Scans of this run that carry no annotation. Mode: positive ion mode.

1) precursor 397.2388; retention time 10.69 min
m_z = { 91.056,137.062,144.092,155.084,163.072,166.053,181.102,202.132,207.103,213.058,234.112,273.166,286.015,320.047,342.083,395.207,395.307,397.241 };
abundance = { 8,10,9,9,9,42,10,9,14,15,11,10,9,9,9,10,11,100 };

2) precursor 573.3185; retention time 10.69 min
m_z = { 81.031,119.087,125.058,147.045,159.118,166.051,243.174,244.179,250.110,289.172,326.133,331.186,345.241,346.239,361.227,412.252,559.393,570.249 };
abundance = { 21,5,25,6,8,13,33,10,5,7,8,7,100,25,7,17,5,5 };

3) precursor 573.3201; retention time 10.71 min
m_z = { 81.031,121.026,121.099,125.058,149.133,163.149,166.049,217.125,243.173,244.179,289.177,345.241,346.245,349.147,354.134,361.237,396.254,412.255 };
abundance = { 13,7,4,22,4,5,13,4,29,5,8,100,10,9,11,4,10,10 };

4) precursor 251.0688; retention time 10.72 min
m_z = { 105.032,107.054,134.102,159.033,167.071,195.068,207.265,209.032,217.158,228.938,234.156,251.069 };
abundance = { 8,6,8,3,10,26,8,9,7,7,9,100 };

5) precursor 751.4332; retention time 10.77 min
m_z = { 87.093,105.033,107.042,161.132,217.118,249.157,254.119,255.122,266.082,267.063,308.298,334.099,336.265,427.229,523.374,587.469,749.444,749.491 };
abundance = { 2,34,3,6,3,3,100,21,3,5,3,3,3,3,3,3,3,4 };

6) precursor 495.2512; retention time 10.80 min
m_z = { 159.043,166.082,203.072,237.113,245.090,251.066,265.085,266.084,267.099,269.074,335.124,335.164,336.126,338.104,338.130,339.110,493.250,495.249 };
abundance = { 3,3,5,4,4,9,30,12,9,3,50,3,8,10,4,10,4,100 };

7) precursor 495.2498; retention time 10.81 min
m_z = { 133.104,141.069,175.114,199.032,203.064,213.028,224.151,251.069,265.083,266.087,267.098,277.214,335.125,336.129,338.097,353.136,493.352,495.250 };
abundance = { 1,1,1,1,2,1,1,4,15,2,7,1,54,10,3,1,5,100 };

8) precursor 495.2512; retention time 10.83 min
m_z = { 96.091,145.107,173.066,183.205,208.060,237.114,251.068,265.086,266.084,267.100,288.086,335.126,336.130,339.103,493.160,493.343,493.387,495.250 };
abundance = { 2,2,2,1,2,2,9,13,2,7,2,34,8,2,2,6,2,100 };

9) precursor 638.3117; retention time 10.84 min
m_z = { 119.087,121.027,175.042,187.041,187.075,198.092,203.072,204.078,232.098,233.104,346.028,394.239,395.242,559.269,560.278,619.294,635.497,638.310 };
abundance = { 18,11,12,14,20,11,100,14,85,17,13,95,29,24,16,18,16,49 };

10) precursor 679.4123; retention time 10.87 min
m_z = { 121.028,161.134,166.047,168.082,180.082,181.088,182.092,195.107,196.113,197.117,210.128,233.119,330.147,398.213,661.403,677.329,677.398,679.412 };
abundance = { 27,8,15,9,9,93,13,6,93,7,6,9,14,8,7,6,6,100 };

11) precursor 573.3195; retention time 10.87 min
m_z = { 81.032,107.085,125.058,159.119,166.049,181.084,243.172,293.149,326.143,345.240,346.245,347.252,349.137,378.240,396.256,412.240,554.366,555.365 };
abundance = { 21,10,36,14,14,12,78,13,10,100,28,10,24,13,10,19,27,11 };

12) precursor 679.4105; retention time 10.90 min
m_z = { 121.028,161.134,166.050,168.081,180.078,181.088,182.091,196.112,197.117,233.116,248.141,284.167,330.149,338.100,480.311,484.313,677.488,679.412 };
abundance = { 30,10,7,4,5,42,7,51,4,3,4,4,5,3,3,3,3,100 };

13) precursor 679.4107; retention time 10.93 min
m_z = { 121.029,150.057,161.132,181.088,189.053,195.101,196.113,199.113,210.132,229.082,368.148,480.313,492.300,676.287,676.454,677.439,677.481,679.414 };
abundance = { 33,14,21,44,15,12,46,12,10,13,10,27,11,14,21,15,10,100 };

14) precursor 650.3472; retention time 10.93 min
m_z = { 121.029,121.063,122.060,149.061,150.055,152.070,161.134,229.087,298.105,322.214,323.220,366.170,367.179,368.184,510.294,528.311,529.317,647.331 };
abundance = { 82,41,18,32,65,29,52,20,21,29,18,52,19,36,19,100,49,17 };

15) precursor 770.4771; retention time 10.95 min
m_z = { 105.071,159.116,214.069,237.195,261.221,264.979,266.159,267.060,278.149,278.182,278.221,302.164,351.042,353.277,752.474,767.478,767.570,770.476 };
abundance = { 19,30,17,16,15,15,21,17,15,25,17,16,17,15,17,29,16,100 };

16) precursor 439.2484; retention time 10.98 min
m_z = { 85.027,85.111,123.119,149.131,159.114,161.135,193.081,199.079,203.179,213.051,230.094,287.237,337.105,357.162,423.192,437.183,437.204,439.250 };
abundance = { 1,2,2,2,3,2,2,1,3,2,2,2,1,2,2,2,2,100 };

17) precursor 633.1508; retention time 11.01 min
m_z = { 121.026,161.135,187.075,225.046,232.104,250.160,285.012,310.106,338.102,341.119,357.070,371.096,372.100,374.104,587.261,588.259,631.434,633.151 };
abundance = { 3,3,4,3,4,10,3,9,22,3,6,3,3,4,8,4,3,100 };

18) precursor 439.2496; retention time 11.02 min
m_z = { 81.071,116.069,123.041,174.072,195.130,205.202,215.036,224.986,228.101,276.142,288.923,321.090,327.139,354.141,374.994,437.177,437.208,439.250 };
abundance = { 5,8,12,6,5,7,5,5,5,5,5,9,9,5,6,8,10,100 };

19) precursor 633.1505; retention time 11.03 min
m_z = { 207.034,209.029,223.063,225.051,232.107,250.160,268.999,299.073,301.057,310.108,338.104,355.070,371.105,373.101,447.127,587.262,588.257,633.151 };
abundance = { 3,1,3,2,2,4,2,2,2,5,7,2,2,3,2,5,4,100 };

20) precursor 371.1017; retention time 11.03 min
m_z = { 91.056,111.077,209.015,250.965,265.017,266.999,268.001,268.978,285.011,299.060,312.101,321.243,355.069,356.072,357.063,369.132,369.187,371.098 };
abundance = { 20,12,14,20,13,16,20,24,57,24,19,11,100,60,25,42,17,38 };

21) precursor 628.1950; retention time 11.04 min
m_z = { 167.055,207.031,223.063,224.065,225.044,266.998,281.051,285.011,297.084,299.063,310.107,338.104,355.070,356.072,357.067,371.103,373.101,445.120 };
abundance = { 15,25,88,18,71,49,22,52,15,41,21,40,74,29,20,100,26,19 };

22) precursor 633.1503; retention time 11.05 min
m_z = { 133.099,243.057,250.158,252.176,268.063,308.055,310.073,310.104,338.102,339.105,373.096,374.096,390.135,587.257,588.252,589.270,590.272,633.149 };
abundance = { 6,4,5,6,5,6,7,38,35,8,4,7,6,7,5,31,13,100 };

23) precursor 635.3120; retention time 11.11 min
m_z = { 194.096,252.173,253.180,267.055,280.058,310.070,310.107,311.113,338.103,339.108,340.115,405.307,589.273,590.279,591.281,633.148,633.489,635.315 };
abundance = { 7,29,8,8,10,8,60,9,71,18,8,7,62,27,8,8,10,100 };

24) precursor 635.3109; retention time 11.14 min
m_z = { 95.084,159.117,250.158,252.175,253.179,284.057,310.107,311.108,338.102,339.104,340.117,390.138,589.271,590.269,633.148,633.291,633.489,635.311 };
abundance = { 12,10,11,41,21,11,62,12,100,24,18,13,54,26,15,11,24,83 };

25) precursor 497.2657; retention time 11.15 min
m_z = { 83.088,99.040,144.078,146.060,151.074,163.072,173.128,200.052,237.105,249.136,251.066,252.069,267.100,273.059,313.284,461.390,495.306,497.267 };
abundance = { 4,3,2,2,3,2,3,3,2,5,3,5,22,3,3,2,7,100 };

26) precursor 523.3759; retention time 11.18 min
m_z = { 93.068,105.068,134.104,161.133,181.089,217.120,218.120,219.133,239.086,265.083,267.099,281.080,293.211,421.310,422.307,504.422,521.417,523.380 };
abundance = { 7,8,6,12,5,13,6,6,5,18,9,15,6,100,25,6,11,92 };

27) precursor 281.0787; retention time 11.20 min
m_z = { 95.085,97.101,111.122,115.076,121.103,123.086,125.132,133.103,172.040,172.979,179.174,195.171,204.178,207.883,217.849,247.144,263.020,281.081 };
abundance = { 17,11,14,14,12,22,24,18,18,10,15,18,14,11,13,11,15,100 };

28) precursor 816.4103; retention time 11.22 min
m_z = { 161.132,175.146,229.088,259.107,270.045,282.076,292.104,310.106,338.101,339.105,340.113,554.219,555.215,606.253,714.342,715.350,813.463,816.411 };
abundance = { 56,9,10,7,8,8,8,36,88,19,8,52,15,9,84,51,10,100 };

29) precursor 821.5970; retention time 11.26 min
m_z = { 143.090,177.124,221.153,229.090,267.066,282.079,310.112,338.104,341.221,419.230,487.271,497.258,671.772,715.350,716.337,716.358,817.527,821.596 };
abundance = { 2,2,2,2,2,2,3,2,2,2,2,4,2,1,1,2,2,100 };

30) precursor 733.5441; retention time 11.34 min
m_z = { 119.084,123.041,163.077,172.077,196.111,203.075,213.052,217.055,236.148,263.120,304.259,306.279,337.271,342.211,495.292,570.521,731.460,733.545 };
abundance = { 4,5,2,2,4,2,2,3,5,3,3,3,4,3,3,4,3,100 };

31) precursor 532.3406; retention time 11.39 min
m_z = { 121.025,135.115,145.033,149.136,150.056,161.134,166.051,197.078,213.055,254.119,262.252,276.102,277.103,294.112,301.153,336.262,396.252,516.468 };
abundance = { 21,7,7,10,12,8,37,9,8,15,10,100,31,12,7,7,16,7 };

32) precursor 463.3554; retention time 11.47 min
m_z = { 123.081,170.108,178.172,189.053,201.135,225.043,229.085,230.089,242.088,249.108,256.046,305.005,389.198,405.175,407.170,460.286,461.349,463.355 };
abundance = { 5,5,6,7,6,5,7,11,7,5,5,5,5,6,5,9,5,100 };

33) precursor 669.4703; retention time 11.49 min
m_z = { 135.121,163.145,181.084,217.121,229.084,243.170,333.204,334.204,345.243,346.243,349.188,389.229,390.233,429.383,430.305,666.420,666.509,669.470 };
abundance = { 2,2,3,2,4,5,21,9,16,3,2,6,2,4,2,2,2,100 };

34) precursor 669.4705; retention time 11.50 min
m_z = { 81.031,145.103,243.171,261.154,333.202,334.205,335.187,337.273,345.241,346.245,349.197,389.227,390.241,429.374,512.310,666.433,666.513,669.470 };
abundance = { 2,2,7,2,28,10,2,4,16,3,2,12,4,4,2,2,1,100 };

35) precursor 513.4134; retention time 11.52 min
m_z = { 120.989,122.102,143.012,153.025,153.051,219.065,221.118,253.104,259.099,262.254,265.141,272.120,284.279,354.131,444.228,511.201,511.296,513.413 };
abundance = { 6,6,7,6,6,6,6,9,17,18,7,6,6,17,6,10,47,100 };

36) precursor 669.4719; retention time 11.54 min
m_z = { 125.059,183.101,184.891,197.091,243.170,272.054,331.183,333.206,335.134,337.274,345.241,346.242,389.233,413.267,666.507,667.432,667.473,669.471 };
abundance = { 17,5,4,4,14,13,7,22,5,4,52,19,4,5,4,7,5,100 };

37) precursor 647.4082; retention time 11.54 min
m_z = { 107.087,119.087,133.099,161.134,163.151,233.115,241.188,265.086,266.089,324.900,329.133,334.207,335.169,389.227,403.189,644.455,645.467,647.406 };
abundance = { 5,6,4,5,4,7,4,15,5,4,5,4,4,5,6,5,34,100 };

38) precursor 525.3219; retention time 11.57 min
m_z = { 214.786,265.083,266.088,281.079,350.198,522.605,523.168,523.289,523.326,523.367,523.429,523.599,525.324 };
abundance = { 1,3,1,3,1,1,1,1,1,1,1,1,100 };

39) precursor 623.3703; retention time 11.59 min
m_z = { 85.032,221.078,229.087,243.100,257.156,297.132,396.253,403.189,404.192,406.196,421.204,464.309,620.381,621.307,621.376,621.430,621.497,623.371 };
abundance = { 3,3,6,3,3,3,3,65,26,3,3,2,3,8,9,5,3,100 };

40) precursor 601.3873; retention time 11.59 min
m_z = { 81.030,95.086,115.073,125.053,190.060,217.118,243.172,325.143,326.149,339.158,345.238,353.211,381.207,382.213,383.205,440.250,599.482,601.393 };
abundance = { 5,4,4,5,3,4,11,14,3,6,16,8,100,25,4,6,3,38 };

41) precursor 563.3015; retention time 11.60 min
m_z = { 91.055,95.084,122.031,160.051,226.950,252.179,259.206,270.232,310.310,328.193,435.248,447.220,473.385,535.299,561.299,561.384,561.436,563.302 };
abundance = { 40,14,14,19,15,16,15,17,24,17,20,26,15,24,29,19,20,100 };

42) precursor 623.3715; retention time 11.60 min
m_z = { 166.049,203.180,211.077,229.084,233.188,357.149,389.212,396.255,403.189,404.191,405.187,421.204,464.326,506.784,620.488,621.298,621.352,623.373 };
abundance = { 2,3,4,5,3,2,3,5,65,12,3,3,3,3,3,2,7,100 };

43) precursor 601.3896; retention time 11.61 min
m_z = { 131.087,133.101,217.121,243.172,261.182,278.099,325.143,326.148,339.155,345.240,381.207,382.211,383.214,440.239,441.251,599.200,599.433,601.391 };
abundance = { 5,6,6,14,5,8,11,5,12,20,100,33,5,9,6,5,7,27 };

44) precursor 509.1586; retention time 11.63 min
m_z = { 85.064,229.084,243.066,251.065,265.081,266.091,267.126,281.078,282.084,283.088,299.100,339.222,369.185,491.110,507.180,507.311,507.374,507.447 };
abundance = { 5,7,9,31,54,6,9,55,16,5,14,6,5,6,100,6,8,30 };

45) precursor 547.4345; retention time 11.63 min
m_z = { 95.046,105.034,132.082,137.130,151.063,157.089,160.088,177.053,213.058,229.093,244.127,257.083,276.103,294.214,296.254,298.338,545.412,547.431 };
abundance = { 13,12,11,13,12,17,13,21,13,13,11,17,22,13,14,21,16,100 };

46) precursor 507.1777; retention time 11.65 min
m_z = { 123.042,189.052,189.128,251.066,253.107,265.086,266.086,267.110,269.076,281.080,282.082,299.094,300.105,326.660,445.348,505.309,505.384,507.179 };
abundance = { 13,9,10,56,8,77,35,10,13,100,17,18,10,8,10,12,12,100 };

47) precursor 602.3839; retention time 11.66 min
m_z = { 107.084,113.059,115.075,121.028,125.058,163.150,166.051,233.082,243.106,243.173,262.107,278.099,280.119,345.239,440.246,441.250,442.260,443.268 };
abundance = { 15,12,41,44,19,27,30,21,15,22,12,31,16,38,100,22,69,11 };

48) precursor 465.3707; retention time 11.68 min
m_z = { 97.067,121.066,121.106,135.122,147.024,176.081,179.104,219.094,234.019,251.129,271.046,299.061,303.157,463.229,463.264,463.308,463.354,465.369 };
abundance = { 4,2,2,2,3,2,3,3,4,3,3,2,5,3,4,3,12,100 };

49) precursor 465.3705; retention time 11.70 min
m_z = { 83.085,101.057,107.011,142.941,161.139,163.076,179.140,236.096,271.202,277.113,301.057,304.155,428.352,429.113,462.334,463.241,463.361,465.371 };
abundance = { 6,6,7,5,6,10,6,5,7,5,10,6,9,6,6,8,17,100 };

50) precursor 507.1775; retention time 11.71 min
m_z = { 105.028,119.085,251.065,252.068,257.034,265.082,266.083,267.103,269.093,281.079,282.078,299.086,302.089,357.988,445.481,491.379,505.310,507.179 };
abundance = { 9,15,27,9,10,37,19,17,14,80,21,16,10,11,10,10,16,100 };

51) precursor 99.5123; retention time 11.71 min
m_z = { 79.997,88.004,90.940,97.009,98.008 };
abundance = { 13,11,10,100,50 };

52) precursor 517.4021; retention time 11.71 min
m_z = { 137.057,149.043,153.094,179.144,195.068,197.099,244.068,249.039,259.099,268.064,271.056,299.061,311.157,313.137,325.249,427.190,515.248,517.400 };
abundance = { 8,13,7,7,6,9,8,6,44,7,7,9,6,6,6,6,12,100 };

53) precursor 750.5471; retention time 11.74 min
m_z = { 149.000,149.133,185.043,197.077,243.136,306.281,313.277,335.271,337.274,496.320,575.496,586.548,610.499,612.498,747.330,747.435,747.492,750.548 };
abundance = { 2,1,2,1,1,1,1,1,1,2,1,1,2,1,1,1,5,100 };

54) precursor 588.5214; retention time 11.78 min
m_z = { 97.096,118.051,119.087,125.057,243.174,245.222,264.265,282.278,300.289,345.241,387.159,552.494,570.514,571.500,585.307,585.411,586.417,588.516 };
abundance = { 18,19,17,16,62,17,16,45,18,34,17,18,61,29,27,21,22,100 };

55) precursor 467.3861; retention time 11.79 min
m_z = { 95.088,127.108,151.072,169.090,223.098,237.985,243.097,265.106,267.929,299.061,310.110,384.154,428.379,464.267,465.237,465.280,465.374,467.385 };
abundance = { 3,3,4,3,3,3,8,3,3,3,3,3,3,3,9,5,47,100 };

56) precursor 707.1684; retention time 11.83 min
m_z = { 123.078,133.102,193.082,248.244,259.239,264.271,276.269,277.272,294.278,323.161,430.097,447.123,447.378,530.498,532.516,548.505,705.444,707.168 };
abundance = { 6,5,5,7,7,11,100,8,9,5,9,9,10,19,9,8,6,51 };

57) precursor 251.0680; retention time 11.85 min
m_z = { 121.063,155.086,165.053,169.985,181.081,183.032,190.058,193.082,195.065,234.100,239.039,251.070 };
abundance = { 10,12,8,13,11,10,10,29,16,10,10,100 };

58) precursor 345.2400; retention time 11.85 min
m_z = { 81.031,82.074,107.086,125.055,143.070,163.141,174.048,175.040,183.108,197.081,243.172,244.178,245.076,271.123,299.888,342.243,343.245,345.237 };
abundance = { 100,12,12,38,23,15,13,12,21,21,51,50,18,12,12,15,12,76 };

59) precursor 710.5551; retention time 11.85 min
m_z = { 97.099,197.077,217.124,229.091,247.238,262.257,264.264,276.268,277.271,278.283,530.488,532.509,587.504,707.172,707.460,708.166,708.496,710.549 };
abundance = { 14,13,11,11,12,26,14,100,21,14,24,15,11,46,29,32,14,56 };

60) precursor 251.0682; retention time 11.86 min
m_z = { 139.074,141.025,142.056,165.037,166.065,183.112,193.085,193.154,195.003,195.060,195.095,209.018,232.133,233.021,251.070 };
abundance = { 15,18,20,5,11,15,6,11,14,25,10,9,16,16,100 };

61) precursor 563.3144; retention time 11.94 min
m_z = { 145.028,146.035,177.056,178.062,311.291,319.094,334.118,335.125,335.185,336.131,338.114,403.191,404.187,405.202,560.126,560.460,560.523,563.312 };
abundance = { 15,6,41,4,5,13,100,91,6,14,5,71,23,6,6,4,8,88 };

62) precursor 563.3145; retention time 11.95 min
m_z = { 121.102,177.055,229.087,239.092,277.140,284.042,310.311,319.096,334.119,335.127,336.128,336.177,403.193,404.188,405.203,560.333,560.457,563.317 };
abundance = { 9,31,5,7,4,4,7,13,84,38,9,4,85,26,7,4,4,100 };

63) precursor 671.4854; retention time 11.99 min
m_z = { 81.030,159.114,249.146,273.062,333.204,334.213,335.220,339.284,345.235,346.241,349.138,353.119,389.228,543.500,611.446,668.570,669.469,671.488 };
abundance = { 5,4,4,4,29,6,5,5,5,8,10,4,22,4,4,5,8,100 };

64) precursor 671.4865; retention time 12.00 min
m_z = { 123.042,184.072,243.099,273.062,333.203,339.291,345.240,346.242,349.140,389.227,427.219,512.283,668.449,668.568,669.340,669.470,669.568,671.487 };
abundance = { 3,3,2,2,17,3,14,9,10,3,3,2,5,3,3,7,2,100 };

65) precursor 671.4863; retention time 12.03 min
m_z = { 81.032,115.087,125.059,254.962,295.148,333.200,334.207,345.242,389.246,428.293,512.303,585.531,668.555,669.295,669.328,669.391,669.477,671.484 };
abundance = { 23,28,15,11,16,20,13,36,13,12,11,15,14,16,14,14,26,100 };

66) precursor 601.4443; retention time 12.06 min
m_z = { 81.031,125.058,181.083,185.169,209.139,243.175,249.117,259.095,291.190,292.198,311.259,345.234,346.243,347.223,349.247,599.441,599.502,601.445 };
abundance = { 11,8,6,4,5,12,5,6,11,9,12,21,6,5,8,5,6,100 };

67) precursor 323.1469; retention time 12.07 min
m_z = { 118.974,129.071,135.062,167.087,173.056,185.062,203.179,215.898,237.115,241.044,281.079,285.111,297.115,299.088,311.128,321.163,321.244,323.147 };
abundance = { 6,7,8,7,7,6,8,8,11,17,31,9,22,11,8,9,8,100 };

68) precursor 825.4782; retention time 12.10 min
m_z = { 152.109,210.085,234.135,236.110,251.200,256.116,265.082,351.183,393.211,421.222,465.237,545.293,586.202,730.383,822.477,823.459,823.524,825.480 };
abundance = { 2,3,3,2,2,2,2,3,3,3,3,3,3,2,2,4,11,100 };

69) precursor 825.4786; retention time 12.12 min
m_z = { 122.033,123.044,133.101,160.994,163.149,181.089,195.065,209.075,210.087,310.110,405.204,499.272,565.433,604.480,821.540,823.460,823.522,825.483 };
abundance = { 3,6,3,2,3,3,2,4,4,3,3,6,3,4,3,6,5,100 };

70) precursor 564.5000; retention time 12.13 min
m_z = { 81.069,147.118,229.082,276.271,282.282,284.293,319.228,334.110,335.123,384.316,403.190,404.193,405.195,463.361,473.743,535.486,546.494,561.465 };
abundance = { 22,18,20,38,30,23,20,25,52,16,100,68,21,47,16,16,22,17 };

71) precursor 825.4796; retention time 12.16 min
m_z = { 97.031,99.080,119.084,159.115,191.988,196.136,217.121,235.142,265.080,281.069,293.171,323.148,351.160,521.323,610.292,823.459,823.543,825.485 };
abundance = { 2,2,2,2,2,2,3,2,2,3,2,2,2,2,2,3,4,100 };

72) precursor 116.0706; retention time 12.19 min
m_z = { 86.073,116.070 };
abundance = { 4,100 };

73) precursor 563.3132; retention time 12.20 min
m_z = { 123.044,229.082,261.217,335.124,403.189,404.191,405.197,421.198,528.467,546.486,560.461,560.528,561.358,561.403,561.440,561.486,561.518,563.313 };
abundance = { 1,2,1,2,60,16,6,2,1,2,3,3,2,2,2,2,1,100 };

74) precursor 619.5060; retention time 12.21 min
m_z = { 101.058,122.037,123.040,175.044,224.098,229.087,275.212,360.319,465.365,605.466,615.572,616.339,616.384,616.536,616.580,617.261,617.492,619.506 };
abundance = { 3,3,5,4,3,6,4,4,8,4,5,3,4,4,7,3,100,91 };

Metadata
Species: Citrus sinensis
MS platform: maXis 4G
Preparation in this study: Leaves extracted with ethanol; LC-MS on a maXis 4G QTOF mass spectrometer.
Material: leaf
Extract: ethanol
Method: maXis 4G LC-MS
Study: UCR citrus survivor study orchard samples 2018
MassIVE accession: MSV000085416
